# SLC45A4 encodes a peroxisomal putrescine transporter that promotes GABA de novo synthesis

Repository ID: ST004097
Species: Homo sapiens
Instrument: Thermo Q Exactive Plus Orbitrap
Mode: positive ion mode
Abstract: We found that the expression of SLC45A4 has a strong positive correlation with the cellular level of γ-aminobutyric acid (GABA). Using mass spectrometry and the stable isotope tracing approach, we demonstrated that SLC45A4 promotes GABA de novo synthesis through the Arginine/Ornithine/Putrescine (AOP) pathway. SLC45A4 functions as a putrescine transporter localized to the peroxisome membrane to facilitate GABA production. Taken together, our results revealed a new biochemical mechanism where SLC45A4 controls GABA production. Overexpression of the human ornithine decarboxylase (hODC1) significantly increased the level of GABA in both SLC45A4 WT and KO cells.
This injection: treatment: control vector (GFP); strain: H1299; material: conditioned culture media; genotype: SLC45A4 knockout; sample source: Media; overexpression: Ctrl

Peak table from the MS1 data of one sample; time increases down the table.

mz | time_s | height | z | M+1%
337.105 | 1078 | 1.9e5 | - | -
123.100 | 1078 | 1.4e5 | - | -
441.298 | 1079 | 2.1e5 | - | -
194.139 | 1079 | 4.4e4 | - | -
488.395 | 1080 | 2.6e5 | 1 | 30
156.138 | 1080 | 1.6e5 | - | -
198.149 | 1080 | 1.1e5 | - | -
195.186 | 1080 | 5.2e4 | - | -
442.301 | 1080 | 5.0e4 | - | -
181.122 | 1080 | 4.5e4 | - | -
227.176 | 1081 | 6.4e4 | - | -
123.092 | 1082 | 5.2e4 | - | -
284.331 | 1082 | 4.9e4 | - | -
154.123 | 1083 | 8.3e4 | - | -
203.934 | 1083 | 6.6e4 | - | -
304.300 | 1083 | 4.9e4 | - | -
469.329 | 1085 | 6.0e4 | - | -
162.091 | 1085 | 5.2e4 | - | -
425.363 | 1085 | 5.1e4 | - | -
202.180 | 1085 | 2.0e5 | - | -
233.100 | 1085 | 5.5e4 | - | -
139.095 | 1085 | 4.7e4 | - | -
447.347 | 1086 | 2.2e5 | 1 | 31
244.264 | 1086 | 1.7e5 | - | -
163.983 | 1086 | 5.3e4 | - | -
200.968 | 1087 | 8.8e4 | - | -
299.110 | 1088 | 1.3e5 | - | -
219.175 | 1089 | 6.5e4 | - | -
200.201 | 1090 | 7.7e4 | - | -
214.984 | 1090 | 1.5e5 | - | -
216.980 | 1092 | 5.7e4 | - | -
214.253 | 1094 | 5.2e4 | - | -
399.178 | 1095 | 4.5e4 | - | -
610.185 | 1098 | 8.5e4 | - | -
490.426 | 1098 | 5.1e4 | - | -
368.425 | 1098 | 9.2e4 | - | -
611.185 | 1099 | 4.5e4 | - | -
663.454 | 1102 | 1.5e5 | 1 | 46
721.507 | 1103 | 1.8e5 | 1 | 53
684.203 | 1105 | 1.7e5 | 1 | 61
624.237 | 1109 | 4.6e4 | - | -
158.191 | 1110 | 6.3e4 | - | -
628.375 | 1113 | 8.2e4 | - | -
390.046 | 1113 | 5.0e4 | - | -
759.223 | 1116 | 1.4e5 | - | -
761.221 | 1116 | 5.8e4 | - | -
758.222 | 1117 | 2.0e5 | - | -
760.221 | 1117 | 1.1e5 | - | -
700.254 | 1120 | 8.8e4 | - | -
699.256 | 1121 | 1.1e5 | - | -
698.255 | 1123 | 1.9e5 | - | -
237.159 | 1130 | 7.8e4 | - | -
832.241 | 1132 | 1.0e5 | 1 | 84
243.064 | 1132 | 9.1e4 | - | -
326.196 | 1132 | 5.0e4 | - | -
126.092 | 1135 | 4.4e4 | - | -
182.191 | 1135 | 1.4e5 | - | -
204.102 | 1135 | 5.1e4 | - | -
144.175 | 1138 | 8.8e4 | - | -
191.164 | 1138 | 4.6e4 | - | -
228.071 | 1139 | 7.4e4 | - | -
386.095 | 1139 | 6.7e4 | - | -
257.190 | 1140 | 5.6e4 | - | -
200.057 | 1140 | 4.8e4 | - | -
296.101 | 1140 | 2.2e5 | - | -
772.274 | 1140 | 9.0e4 | - | -
160.062 | 1141 | 2.0e5 | - | -
287.100 | 1141 | 2.0e5 | - | -
284.295 | 1141 | 7.4e4 | - | -
774.273 | 1141 | 5.3e4 | - | -
216.099 | 1141 | 5.2e4 | - | -
294.207 | 1141 | 1.4e5 | - | -
270.074 | 1141 | 1.1e5 | - | -
103.087 | 1143 | 1.0e5 | - | -
195.114 | 1145 | 1.1e5 | - | -
470.155 | 1145 | 4.8e4 | - | -
210.185 | 1145 | 4.6e4 | - | -
773.275 | 1146 | 6.6e4 | - | -
325.212 | 1146 | 4.7e4 | - | -
180.982 | 1147 | 5.5e4 | - | -
256.264 | 1149 | 1.2e5 | - | -
368.064 | 1149 | 5.6e4 | - | -
161.046 | 1150 | 5.9e4 | - | -
250.180 | 1150 | 4.5e4 | - | -
490.121 | 1151 | 4.6e4 | - | -
210.041 | 1152 | 1.0e5 | - | -
217.083 | 1152 | 5.6e4 | - | -
344.207 | 1154 | 5.1e4 | - | -
266.079 | 1156 | 4.9e4 | - | -
199.073 | 1158 | 1.1e5 | - | -
141.066 | 1160 | 4.6e4 | - | -
266.175 | 1161 | 4.7e4 | - | -
186.185 | 1165 | 5.7e4 | - | -
403.101 | 1167 | 8.2e4 | - | -
357.096 | 1167 | 5.4e4 | - | -
302.090 | 1168 | 5.7e4 | - | -
198.062 | 1169 | 5.4e4 | - | -
158.056 | 1170 | 5.6e4 | - | -
241.095 | 1172 | 8.5e4 | - | -
138.030 | 1177 | 1.1e5 | - | -
396.128 | 1177 | 4.9e4 | - | -
279.074 | 1183 | 1.3e5 | - | -
179.127 | 1185 | 5.0e4 | - | -
550.629 | 1187 | 1.1e5 | 1 | 49
173.079 | 1189 | 1.6e5 | - | -
250.058 | 1193 | 7.9e4 | - | -
178.073 | 1194 | 5.0e4 | - | -
309.218 | 1195 | 4.8e4 | - | -
113.035 | 1195 | 4.5e4 | - | -
178.134 | 1196 | 2.1e5 | - | -
386.074 | 1197 | 5.4e4 | - | -
103.132 | 1200 | 9.6e4 | - | -
129.077 | 1202 | 6.1e4 | - | -
474.292 | 1205 | 4.7e4 | - | -
116.144 | 1205 | 2.0e5 | - | -
232.066 | 1208 | 4.6e4 | - | -
269.090 | 1210 | 4.7e4 | - | -
254.029 | 1219 | 4.6e4 | - | -
143.118 | 1222 | 9.7e4 | - | -
102.067 | 1230 | 2.3e5 | - | -
180.138 | 1232 | 5.0e4 | - | -
158.154 | 1247 | 2.0e5 | - | -
163.983 | 1252 | 4.6e4 | - | -
252.171 | 1267 | 8.5e4 | - | -
186.953 | 1269 | 4.7e4 | - | -
119.126 | 1283 | 5.2e4 | - | -
236.126 | 1287 | 1.5e5 | - | -
457.304 | 1288 | 4.8e4 | - | -
420.279 | 1288 | 2.6e5 | - | -
254.136 | 1290 | 1.4e5 | - | -
255.120 | 1290 | 1.9e5 | - | -
253.176 | 1292 | 1.6e5 | - | -
721.507 | 1292 | 5.9e4 | - | -
227.187 | 1293 | 1.3e5 | - | -
421.281 | 1293 | 4.7e4 | - | -
117.114 | 1294 | 2.7e5 | - | -
180.109 | 1294 | 1.5e5 | - | -
155.087 | 1294 | 8.1e4 | - | -
153.090 | 1295 | 2.1e5 | - | -
297.202 | 1295 | 5.0e4 | - | -
188.118 | 1314 | 5.3e4 | - | -
